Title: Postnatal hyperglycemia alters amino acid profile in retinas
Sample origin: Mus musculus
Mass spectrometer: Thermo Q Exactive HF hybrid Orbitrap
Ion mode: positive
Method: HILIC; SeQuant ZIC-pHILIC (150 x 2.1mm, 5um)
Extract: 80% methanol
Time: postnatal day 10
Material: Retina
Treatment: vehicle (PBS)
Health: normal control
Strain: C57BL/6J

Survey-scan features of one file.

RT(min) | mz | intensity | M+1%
2.94 | 462.2878 | 3.1e5 | -
2.94 | 189.0463 | 2.6e5 | -
2.94 | 400.3417 | 2.2e5 | -
2.94 | 152.0260 | 2.2e5 | -
2.94 | 239.0306 | 1.3e5 | -
2.94 | 227.1750 | 1.3e5 | -
2.94 | 372.3102 | 1.3e5 | -
2.94 | 180.0310 | 1.2e5 | -
2.94 | 468.3083 | 1.2e5 | -
2.94 | 211.1326 | 1.1e5 | -
2.94 | 239.1636 | 1.1e5 | -
2.94 | 518.3212 | 1.0e5 | -
2.94 | 464.2850 | 1.0e5 | -
2.94 | 154.0229 | 9.7e4 | -
2.94 | 169.1222 | 9.7e4 | -
2.94 | 234.1490 | 9.3e4 | -
2.94 | 628.3142 | 9.0e4 | -
2.94 | 260.1310 | 8.5e4 | -
2.94 | 241.1536 | 8.3e4 | -
2.94 | 233.1175 | 7.9e4 | -
2.94 | 115.0538 | 6.1e4 | -
2.94 | 503.2956 | 5.8e4 | -
2.94 | 124.9902 | 5.6e4 | -
2.94 | 199.1687 | 4.9e4 | -
2.94 | 153.0696 | 3.8e4 | -
2.96 | 168.0386 | 4.5e5 | -
2.96 | 163.0306 | 3.3e5 | -
2.96 | 204.1048 | 2.9e5 | -
2.96 | 258.1157 | 2.8e5 | -
2.96 | 163.1327 | 2.7e5 | -
2.96 | 165.0464 | 2.3e5 | -
2.96 | 151.0307 | 1.8e5 | -
2.96 | 237.0920 | 1.6e5 | -
2.96 | 369.3511 | 1.5e5 | -
2.96 | 196.1443 | 1.4e5 | -
2.96 | 237.0856 | 1.4e5 | -
2.96 | 268.2111 | 1.4e5 | -
2.96 | 240.2301 | 1.2e5 | -
2.96 | 267.1125 | 1.1e5 | -
2.96 | 199.1325 | 1.1e5 | -
2.96 | 353.4267 | 9.5e4 | -
2.96 | 337.2364 | 9.1e4 | -
2.96 | 225.2569 | 8.7e4 | -
2.96 | 252.1874 | 8.2e4 | -
2.96 | 186.9357 | 7.6e4 | -
2.96 | 239.8276 | 7.4e4 | -
2.96 | 952.3937 | 7.2e4 | -
2.96 | 100.5295 | 6.5e4 | -
2.96 | 414.3208 | 6.2e4 | -
2.96 | 151.1115 | 6.0e4 | -
2.96 | 368.2788 | 5.8e4 | -
2.96 | 154.0775 | 4.5e4 | -
2.96 | 69.8122 | 4.0e4 | -
2.99 | 238.2998 | 4.7e5 | -
2.99 | 237.8979 | 4.2e5 | -
2.99 | 222.1124 | 3.6e5 | -
2.99 | 279.1331 | 2.5e5 | -
2.99 | 130.0321 | 2.4e5 | -
2.99 | 171.1888 | 2.4e5 | -
2.99 | 165.0100 | 2.2e5 | -
2.99 | 213.2151 | 1.9e5 | -
2.99 | 213.1042 | 1.8e5 | -
2.99 | 408.2409 | 1.8e5 | -
2.99 | 564.3594 | 1.7e5 | -
2.99 | 240.2978 | 1.6e5 | -
2.99 | 238.0547 | 1.6e5 | -
2.99 | 239.8923 | 1.6e5 | -
2.99 | 262.1642 | 1.3e5 | -
2.99 | 238.3630 | 1.3e5 | -
2.99 | 238.1452 | 1.2e5 | -
2.99 | 89.0391 | 1.1e5 | -
2.99 | 141.0100 | 9.1e4 | -
2.99 | 200.1390 | 7.8e4 | -
2.99 | 157.0778 | 7.1e4 | -
2.99 | 115.4038 | 7.0e4 | -
2.99 | 188.1642 | 6.8e4 | -
2.99 | 86.0064 | 6.8e4 | -
2.99 | 165.0909 | 6.4e4 | -
2.99 | 133.8408 | 6.3e4 | -
2.99 | 132.0113 | 5.0e4 | -
2.99 | 207.0034 | 4.9e4 | -
3.02 | 216.1954 | 3.9e5 | -
3.02 | 215.0956 | 2.9e5 | -
3.02 | 476.3065 | 2.9e5 | -
3.02 | 237.9677 | 2.6e5 | -
3.02 | 224.0193 | 1.6e5 | -
3.02 | 214.1567 | 1.4e5 | -
3.02 | 218.1383 | 1.3e5 | -
3.02 | 89.0715 | 1.3e5 | -
3.02 | 257.1059 | 1.3e5 | -
3.02 | 230.2478 | 1.2e5 | -
3.02 | 520.3322 | 1.2e5 | -
3.02 | 220.1443 | 1.2e5 | -
3.02 | 295.0564 | 1.2e5 | -
3.02 | 237.1236 | 1.2e5 | -
3.02 | 214.1801 | 1.1e5 | -
3.02 | 245.1425 | 1.1e5 | -
3.02 | 166.1225 | 1.0e5 | -
3.02 | 165.0277 | 9.9e4 | -
3.02 | 218.1538 | 9.5e4 | -
